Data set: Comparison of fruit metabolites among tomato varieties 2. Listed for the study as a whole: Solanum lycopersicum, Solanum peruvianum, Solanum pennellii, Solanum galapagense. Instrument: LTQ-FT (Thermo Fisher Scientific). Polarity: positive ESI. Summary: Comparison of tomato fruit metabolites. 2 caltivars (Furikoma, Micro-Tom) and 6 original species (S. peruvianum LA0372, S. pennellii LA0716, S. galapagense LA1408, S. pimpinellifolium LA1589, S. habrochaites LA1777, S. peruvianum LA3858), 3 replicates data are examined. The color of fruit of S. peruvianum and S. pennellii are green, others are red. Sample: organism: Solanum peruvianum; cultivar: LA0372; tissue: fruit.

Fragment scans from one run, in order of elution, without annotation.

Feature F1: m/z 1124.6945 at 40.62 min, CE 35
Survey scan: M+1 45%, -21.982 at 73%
mz|height %
864.4559|2
899.4260|1
949.6268|1
994.9213|2
995.6299|8
1038.5917|5
1062.5747|1
1065.7559|13
1066.6254|100
1067.7485|2
1078.6211|1
1096.6167|3
1106.6040|27

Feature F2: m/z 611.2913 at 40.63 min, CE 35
mz|height %
174.1667|2
175.1323|3
192.2072|2
195.0535|12
196.1700|9
197.2121|3
236.2413|7
237.0860|4
238.1982|2
337.3626|3
366.3329|9
367.3165|10
368.1455|6
369.1144|7
370.2072|10
397.1622|33
398.2316|69
399.2668|85
415.3927|4
436.2121|4
437.2246|8
438.2643|13
448.2339|22
449.3452|64
450.2892|100
579.2018|51
593.1709|8
594.0834|3

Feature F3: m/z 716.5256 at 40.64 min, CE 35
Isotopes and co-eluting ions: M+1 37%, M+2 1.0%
mz|height %
575.4236|100

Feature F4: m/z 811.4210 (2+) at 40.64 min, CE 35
mz|height %
308.2365|3
455.9371|2
538.3421|2
665.7199|4
666.5091|13
680.2682|52
680.9963|17
722.8360|12
723.4877|6
728.2210|6
736.7772|100
737.4669|35
788.3630|19
789.1403|7
793.6776|11
794.4883|3
802.1558|5
994.4074|3
995.4394|3
1065.3945|3
1066.4437|8
1067.4672|3
1164.4956|8
1165.5110|21
1166.5275|6
1221.6460|4
1222.5889|9
1223.5850|3

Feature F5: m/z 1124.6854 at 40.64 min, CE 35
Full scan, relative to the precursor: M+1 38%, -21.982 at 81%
mz|height %
863.3920|2
864.5610|2
882.6406|1
899.5441|1
949.6276|1
994.4977|4
995.5701|7
1037.5139|1
1038.6748|3
1062.6893|1
1065.6195|51
1066.5964|100
1067.5703|3
1095.6970|2
1096.7188|3
1105.7118|13
1106.6389|23

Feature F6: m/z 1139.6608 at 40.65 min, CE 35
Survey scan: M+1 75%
mz|height %
879.4021|1
914.5787|2
1010.5144|5
1053.5768|3
1081.5493|100
1082.5288|3
1111.6562|3
1121.5776|39
1122.6488|1

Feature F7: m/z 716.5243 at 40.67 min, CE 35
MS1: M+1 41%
mz|height %
575.4354|100

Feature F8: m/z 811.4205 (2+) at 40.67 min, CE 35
mz|height %
308.2697|2
439.2530|2
456.2345|3
665.8793|3
666.5614|13
680.4106|58
681.4354|3
722.3113|3
723.0494|12
728.0981|5
736.8167|100
737.4882|35
788.3782|16
789.1985|5
793.6812|10
801.8303|2
994.5339|2
995.4999|4
1065.5369|3
1066.5256|6
1067.5369|2
1164.5184|9
1165.5548|19
1166.4709|7
1221.5260|2
1222.5935|9
1223.5916|3
1359.7723|3

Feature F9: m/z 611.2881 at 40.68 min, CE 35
mz|height %
195.0900|12
196.0678|10
197.1775|4
225.0666|2
236.2382|5
237.2160|4
335.2415|2
338.1606|2
350.3609|2
365.3947|5
366.2333|9
367.2495|10
368.2064|5
369.2186|9
370.2526|8
397.2603|36
398.2502|59
399.2565|80
436.2474|5
437.3923|10
438.3389|12
448.1545|15
449.2877|58
450.3203|100
578.3794|2
579.3148|44
593.3157|6
594.2695|4

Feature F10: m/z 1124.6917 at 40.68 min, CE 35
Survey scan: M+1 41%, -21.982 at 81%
mz|height %
864.5839|2
899.6805|2
949.4541|2
994.7823|2
995.5470|7
1038.5415|4
1062.8330|1
1065.7542|15
1066.6252|100
1067.5959|4
1096.6205|3
1106.5505|28

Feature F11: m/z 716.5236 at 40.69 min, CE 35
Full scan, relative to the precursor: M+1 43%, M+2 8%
mz|height %
575.5021|100

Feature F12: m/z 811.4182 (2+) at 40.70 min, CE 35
mz|height %
308.0688|2
309.2016|2
538.2390|2
665.7302|3
666.4821|13
671.5789|2
679.8665|9
680.5437|44
681.4747|4
722.9554|14
728.1474|7
736.3474|12
737.1229|100
788.5728|15
793.5991|8
794.3398|3
801.9434|2
994.4946|2
995.4689|3
1065.3927|4
1066.4781|6
1067.5605|2
1164.5160|7
1165.5713|15
1166.5249|4
1221.4467|3
1222.4912|8
1223.5488|2

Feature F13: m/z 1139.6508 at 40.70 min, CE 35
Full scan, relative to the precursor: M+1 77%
mz|height %
914.4250|1
1010.5582|3
1053.5830|3
1081.5586|100
1082.5603|3
1111.5109|3
1121.5621|39
1122.5797|1

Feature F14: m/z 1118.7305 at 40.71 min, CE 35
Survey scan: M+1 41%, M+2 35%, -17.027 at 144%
mz|height %
344.2329|70
372.1168|49
481.2942|40
482.1398|70
609.9584|46
682.1335|65
711.3735|85
821.1650|46
909.3369|98
1091.4006|60
1100.5461|100

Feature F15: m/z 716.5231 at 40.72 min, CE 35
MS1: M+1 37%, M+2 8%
mz|height %
575.4472|100

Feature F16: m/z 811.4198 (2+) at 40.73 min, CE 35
mz|height %
308.2287|4
439.2932|2
456.2109|2
665.7516|4
666.5408|14
671.6141|3
680.3682|62
681.4934|3
722.9321|19
727.8220|3
728.4226|4
736.7863|100
737.4531|33
788.5178|21
793.2254|4
794.0342|10
802.1093|5
995.4482|5
1065.4290|4
1066.4983|9
1067.4585|4
1164.4927|10
1165.4546|19
1166.4530|7
1221.4019|3
1222.5541|9
1223.4668|3
1359.5485|2

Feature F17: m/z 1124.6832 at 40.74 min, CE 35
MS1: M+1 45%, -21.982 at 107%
mz|height %
863.4180|1
864.4452|2
898.5703|1
899.4982|1
949.5989|1
994.6083|4
995.6123|7
1037.6382|2
1038.5708|3
1062.6222|1
1065.5585|37
1066.5913|100
1067.5615|4
1095.5865|2
1096.5740|4
1105.6591|8
1106.6379|24

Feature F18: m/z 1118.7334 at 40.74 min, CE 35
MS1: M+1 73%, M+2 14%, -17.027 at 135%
mz|height %
353.1049|30
430.4132|17
567.5111|33
609.3329|62
610.2911|100
617.6920|41
666.7483|59
756.2902|36
806.3619|10
857.1467|12
912.2786|39

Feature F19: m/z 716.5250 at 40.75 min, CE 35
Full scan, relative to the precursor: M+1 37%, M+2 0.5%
mz|height %
575.4366|100

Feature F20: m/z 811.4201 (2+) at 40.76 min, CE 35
mz|height %
665.9163|5
666.5399|11
671.4136|3
679.8877|11
680.6000|44
722.7681|13
723.5652|3
727.6246|3
728.3380|3
736.4327|21
737.0639|100
738.0342|4
780.1218|2
788.3089|14
789.0051|5
793.5712|11
794.3962|2
802.1368|3
994.3171|3
995.4841|3
1065.5361|4
1066.4691|8
1164.4971|6
1165.4767|18
1166.5132|6
1221.6167|3
1222.5708|6
1223.5505|3

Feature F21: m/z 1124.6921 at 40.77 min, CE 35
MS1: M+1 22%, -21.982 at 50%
mz|height %
863.4534|1
864.5837|2
898.5570|1
899.5261|1
948.5931|1
949.5481|1
994.5428|5
995.5083|6
1037.6591|2
1038.6084|4
1065.5676|52
1066.5742|100
1067.6296|4
1095.7400|2
1096.7076|3
1105.6411|11
1106.5837|24

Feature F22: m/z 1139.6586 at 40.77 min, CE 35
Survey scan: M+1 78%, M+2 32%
mz|height %
879.4393|1
1010.5247|4
1053.6338|3
1081.5770|100
1082.6050|2
1111.6676|3
1121.5498|37

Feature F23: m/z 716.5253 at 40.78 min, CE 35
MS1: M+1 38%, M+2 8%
mz|height %
575.4811|100

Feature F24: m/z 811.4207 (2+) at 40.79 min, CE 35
mz|height %
308.2036|3
456.2292|3
666.2115|9
666.8580|3
680.2474|53
680.9070|17
722.8362|17
723.5988|5
728.0648|6
736.7457|100
737.5069|29
780.4729|2
788.3792|20
789.0399|8
793.6895|9
794.4684|2
801.8567|3
802.6166|3
995.5256|5
1065.3096|5
1066.4189|9
1067.3168|2
1164.5363|13
1165.4940|20
1166.5439|7
1221.4856|3
1222.5498|8
1223.5747|4

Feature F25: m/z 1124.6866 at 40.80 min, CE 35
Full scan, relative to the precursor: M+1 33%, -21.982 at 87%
mz|height %
864.5444|2
949.6997|2
994.5635|2
995.5884|7
1038.6934|4
1062.6793|2
1065.5780|13
1066.5984|100
1067.4839|3
1096.6373|4
1105.7544|3
1106.5942|25

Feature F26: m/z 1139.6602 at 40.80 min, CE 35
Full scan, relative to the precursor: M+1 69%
mz|height %
1010.4845|5
1053.6130|3
1081.5457|100
1082.5554|3
1111.5171|2
1121.5807|39

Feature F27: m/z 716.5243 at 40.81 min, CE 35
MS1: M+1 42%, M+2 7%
mz|height %
575.4073|100

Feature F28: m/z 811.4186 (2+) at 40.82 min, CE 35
mz|height %
308.3545|1
456.1935|2
666.2213|8
666.9843|4
671.5690|2
680.2324|41
681.1216|10
723.0170|12
728.0618|7
736.9572|100
738.0505|5
788.5950|16
793.5886|11
794.4476|4
801.9012|2
802.6069|2
994.4937|3
995.5226|4
1065.4817|3
1066.5333|8
1067.5925|1
1164.5388|6
1165.5221|16
1166.4977|4
1221.8131|2
1222.6404|4
1223.5811|2
1359.7240|2

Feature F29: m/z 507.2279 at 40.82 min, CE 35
mz|height %
224.1468|1
238.1096|70
239.1394|3
252.1171|3
256.1594|100
489.3818|1

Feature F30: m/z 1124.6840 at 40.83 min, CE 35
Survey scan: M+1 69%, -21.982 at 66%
mz|height %
863.6936|1
864.5653|2
881.3958|1
898.4701|1
899.5537|2
994.7007|4
995.5679|6
1037.8464|1
1038.6897|3
1062.6592|2
1065.5745|34
1066.5780|100
1067.6682|3
1095.6969|1
1096.5957|4
1105.7958|9
1106.6278|24

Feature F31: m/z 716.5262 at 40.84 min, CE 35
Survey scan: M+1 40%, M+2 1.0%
mz|height %
575.4595|100

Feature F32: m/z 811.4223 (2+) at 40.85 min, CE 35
mz|height %
308.2647|3
665.7628|4
666.5328|12
671.4517|2
679.8157|8
680.4714|45
681.4645|3
722.8248|12
723.5219|2
727.6608|3
728.5086|4
736.7744|100
737.4547|35
788.4734|27
789.4677|2
793.6533|11
802.2258|3
994.3897|2
995.3901|3
1065.4314|5
1066.4487|8
1067.5918|3
1164.5107|10
1165.5055|17
1166.5195|6
1221.7351|3
1222.5249|9
1223.5396|2

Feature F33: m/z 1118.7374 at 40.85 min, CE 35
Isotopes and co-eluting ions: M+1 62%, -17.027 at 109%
mz|height %
429.4850|11
501.2325|26
502.4739|26
609.3920|26
609.9957|21
626.3187|17
663.3278|47
796.8201|100
975.4053|58
1059.7549|13

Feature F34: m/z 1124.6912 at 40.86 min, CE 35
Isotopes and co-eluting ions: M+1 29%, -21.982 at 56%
mz|height %
864.4960|2
898.5635|1
899.4762|2
949.5414|1
994.6218|3
995.5884|7
1038.6331|4
1062.5664|1
1065.7971|34
1066.6328|100
1067.6282|3
1096.5698|4
1105.8142|6
1106.6334|26
1107.5859|1

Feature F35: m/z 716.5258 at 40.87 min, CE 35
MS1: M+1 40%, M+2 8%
mz|height %
575.4125|100

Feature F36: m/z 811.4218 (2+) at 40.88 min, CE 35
mz|height %
308.1195|2
666.2864|12
667.1556|4
671.8218|3
680.2444|53
681.0497|14
722.7866|13
723.5049|7
728.0662|9
736.7778|100
737.5101|32
780.4460|2
788.3237|17
788.9705|10
793.6404|10
794.4327|4
801.9265|3
994.4512|3
995.3672|4
1065.4812|6
1066.4999|8
1067.3552|3
1164.5349|8
1165.5457|22
1166.5770|7
1221.6488|4
1222.5498|6
1223.5989|4

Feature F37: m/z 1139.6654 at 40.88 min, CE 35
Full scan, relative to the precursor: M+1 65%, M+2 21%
mz|height %
879.4552|1
914.5337|1
1010.4719|5
1053.5980|3
1081.5417|100
1082.5067|3
1111.4856|3
1121.5844|38

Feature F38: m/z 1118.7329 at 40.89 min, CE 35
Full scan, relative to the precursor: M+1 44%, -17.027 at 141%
mz|height %
325.2813|44
429.4956|58
430.3878|28
499.3277|24
521.2762|26
609.1105|100
610.3362|85
681.2260|15
866.3185|38
1058.0063|10
1100.7974|44

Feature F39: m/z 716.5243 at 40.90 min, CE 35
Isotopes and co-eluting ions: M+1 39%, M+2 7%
mz|height %
575.4124|100

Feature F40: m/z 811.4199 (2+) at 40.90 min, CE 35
mz|height %
308.3427|2
456.2911|3
538.1348|2
665.7642|6
666.5525|13
680.3720|64
681.4112|4
722.3558|3
723.0398|14
728.1716|6
736.4272|22
737.0931|100
780.6135|2
788.5298|22
793.5822|8
794.4246|3
802.2428|4
994.4861|2
995.3887|4
1065.4548|4
1066.4592|7
1067.5260|2
1164.5267|9
1165.5568|16
1166.5786|6
1221.6250|3
1222.4971|8
1223.5417|3

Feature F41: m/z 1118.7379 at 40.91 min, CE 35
mz|height %
354.2824|12
429.3686|25
519.9858|10
609.1842|50
610.1710|23
664.4095|14
665.4295|31
755.1089|11
1042.4821|85
1100.6649|100

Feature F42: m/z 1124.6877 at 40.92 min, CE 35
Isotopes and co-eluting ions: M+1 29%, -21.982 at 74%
mz|height %
863.4624|2
864.5653|2
898.5270|1
899.5574|2
949.5547|1
994.7144|5
995.6306|6
1037.5566|1
1038.5624|3
1062.6858|1
1065.5688|44
1066.5684|100
1067.5721|3
1095.6428|2
1096.6738|3
1105.6530|10
1106.6139|27

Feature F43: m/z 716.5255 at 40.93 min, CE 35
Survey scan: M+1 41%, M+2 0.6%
mz|height %
575.4606|100

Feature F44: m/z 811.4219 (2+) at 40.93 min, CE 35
mz|height %
308.1808|2
439.2828|2
538.2973|2
539.3176|2
666.4786|14
680.3015|57
681.0689|13
722.9883|16
727.8321|3
728.4979|6
736.7783|100
737.5016|34
788.5717|22
793.3569|6
794.1144|8
802.1221|2
994.3353|2
995.4472|4
996.5471|2
1065.5049|6
1066.5186|9
1067.5049|2
1164.5093|8
1165.5156|20
1166.5510|5
1221.7141|4
1222.5667|10
1223.6132|3

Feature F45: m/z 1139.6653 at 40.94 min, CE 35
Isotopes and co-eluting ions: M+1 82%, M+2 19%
mz|height %
914.4869|1
1010.5166|4
1053.5728|3
1081.5442|100
1082.6140|3
1111.5691|3
1121.5907|40
1122.6025|1

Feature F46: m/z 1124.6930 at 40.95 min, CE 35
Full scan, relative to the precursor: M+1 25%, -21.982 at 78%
mz|height %
863.5131|1
864.5153|2
899.5573|2
949.6063|2
994.5258|2
995.6199|7
1037.8254|2
1038.6934|4
1062.5900|2
1065.8102|26
1066.6493|100
1067.7565|3
1096.1143|1
1096.7488|4
1106.5060|32
1107.6803|1

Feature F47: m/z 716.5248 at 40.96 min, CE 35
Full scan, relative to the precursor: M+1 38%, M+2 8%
mz|height %
575.4537|100

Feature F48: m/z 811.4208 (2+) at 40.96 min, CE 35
mz|height %
308.2166|3
666.2441|14
666.9559|2
671.8517|4
680.2663|49
680.9241|15
722.8509|11
723.5628|6
727.9873|4
728.6076|3
736.7634|100
737.4800|33
780.2900|2
788.3534|21
789.0192|7
793.6679|10
994.3564|3
995.3657|3
1065.3854|3
1066.4628|9
1067.4507|3
1164.4836|9
1165.5134|21
1166.6112|8
1221.4807|4
1222.5093|10
1223.6143|2
1359.3652|3

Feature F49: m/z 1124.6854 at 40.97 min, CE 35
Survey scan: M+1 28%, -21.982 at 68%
mz|height %
864.6000|2
882.5643|1
899.5323|2
949.4814|1
994.6874|2
995.5521|5
1037.9019|1
1038.6333|4
1062.8137|1
1065.7834|34
1066.6226|100
1067.6448|3
1096.6078|5
1105.8040|8
1106.6288|23

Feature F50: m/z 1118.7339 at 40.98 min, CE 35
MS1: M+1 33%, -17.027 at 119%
mz|height %
430.2789|59
486.2350|31
502.2011|6
504.5070|12
577.6694|38
609.2827|100
610.0402|14
620.4347|28
868.8729|37
955.6171|20
956.4399|17
1020.1672|32
1060.6005|8
1101.1775|41

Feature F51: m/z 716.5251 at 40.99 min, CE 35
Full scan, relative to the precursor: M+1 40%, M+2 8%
mz|height %
575.4275|100
